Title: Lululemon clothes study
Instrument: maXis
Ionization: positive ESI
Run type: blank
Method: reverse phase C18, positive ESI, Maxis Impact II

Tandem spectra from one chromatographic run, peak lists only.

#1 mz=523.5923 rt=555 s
<pre>
168.923, int 41
188.893, int 51
190.900, int 100
190.943, int 39
192.896, int 46
208.877, int 41
208.915, int 63
216.929, int 56
223.061, int 78
270.317, int 54
285.099, int 39
290.831, int 59
298.354, int 41
519.334, int 34
</pre>

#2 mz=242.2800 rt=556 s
<pre>
82.948, int 20
184.899, int 24
242.283, int 100
</pre>

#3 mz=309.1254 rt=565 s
<pre>
80.949, int 18
107.964, int 15
165.157, int 15
190.904, int 17
219.102, int 12
225.040, int 13
265.008, int 8
270.279, int 13
288.840, int 13
289.223, int 9
291.187, int 18
307.148, int 10
307.186, int 12
309.130, int 100
</pre>

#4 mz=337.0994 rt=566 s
<pre>
82.944, int 97
151.092, int 100
165.083, int 29
256.257, int 52
303.296, int 90
321.213, int 45
334.985, int 77
335.222, int 52
335.251, int 77
</pre>

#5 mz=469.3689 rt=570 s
<pre>
185.956, int 14
216.100, int 13
217.082, int 14
276.877, int 13
287.175, int 40
303.997, int 15
333.115, int 12
351.017, int 15
352.807, int 14
358.953, int 12
407.300, int 13
436.044, int 15
466.319, int 13
469.372, int 100
</pre>

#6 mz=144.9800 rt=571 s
<pre>
121.966, int 100
122.966, int 10
123.966, int 15
131.962, int 24
144.983, int 88
</pre>

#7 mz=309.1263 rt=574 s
<pre>
82.946, int 100
142.898, int 45
194.038, int 46
242.853, int 41
307.160, int 45
307.211, int 30
</pre>

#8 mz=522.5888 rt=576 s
<pre>
101.093, int 56
174.160, int 59
198.858, int 92
206.919, int 90
268.309, int 69
288.962, int 36
298.343, int 100
342.761, int 51
391.161, int 36
432.657, int 36
461.305, int 38
478.891, int 31
519.457, int 79
519.561, int 36
</pre>

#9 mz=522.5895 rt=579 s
<pre>
117.088, int 26
175.025, int 19
190.901, int 32
198.866, int 19
208.900, int 24
227.145, int 21
254.281, int 12
287.964, int 17
302.076, int 26
311.114, int 17
501.307, int 19
520.441, int 11
522.595, int 100
</pre>

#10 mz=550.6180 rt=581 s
<pre>
101.069, int 48
102.031, int 48
115.110, int 30
173.155, int 99
296.333, int 66
298.348, int 100
299.349, int 41
326.378, int 38
367.836, int 33
537.485, int 47
547.345, int 34
548.320, int 37
548.608, int 81
548.837, int 40
</pre>

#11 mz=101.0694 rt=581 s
<pre>
101.051, int 21
101.071, int 100
</pre>

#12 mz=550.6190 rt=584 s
<pre>
87.042, int 16
188.083, int 16
193.007, int 19
216.926, int 15
218.896, int 16
223.888, int 15
275.117, int 16
298.345, int 100
313.258, int 24
313.342, int 16
371.255, int 22
423.026, int 19
455.349, int 20
548.610, int 36
</pre>

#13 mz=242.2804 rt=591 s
<pre>
106.951, int 43
172.985, int 100
175.005, int 55
175.031, int 33
221.109, int 14
</pre>

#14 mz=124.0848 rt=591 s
<pre>
84.046, int 15
124.087, int 100
</pre>

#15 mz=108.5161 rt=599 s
<pre>
74.935, int 36
78.999, int 64
79.018, int 64
88.003, int 47
89.962, int 53
95.009, int 59
97.960, int 51
98.002, int 58
98.966, int 36
98.998, int 100
100.015, int 75
100.955, int 56
101.009, int 64
104.999, int 31
</pre>

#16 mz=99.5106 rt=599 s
<pre>
79.019, int 100
88.020, int 54
89.002, int 30
91.006, int 56
97.009, int 75
97.026, int 39
97.083, int 68
98.008, int 47
</pre>

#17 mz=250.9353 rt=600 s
<pre>
126.962, int 9
176.933, int 8
186.922, int 12
204.933, int 12
214.916, int 27
219.919, int 10
222.946, int 14
226.974, int 11
228.962, int 8
232.928, int 34
232.981, int 9
234.964, int 8
240.936, int 9
250.939, int 100
</pre>
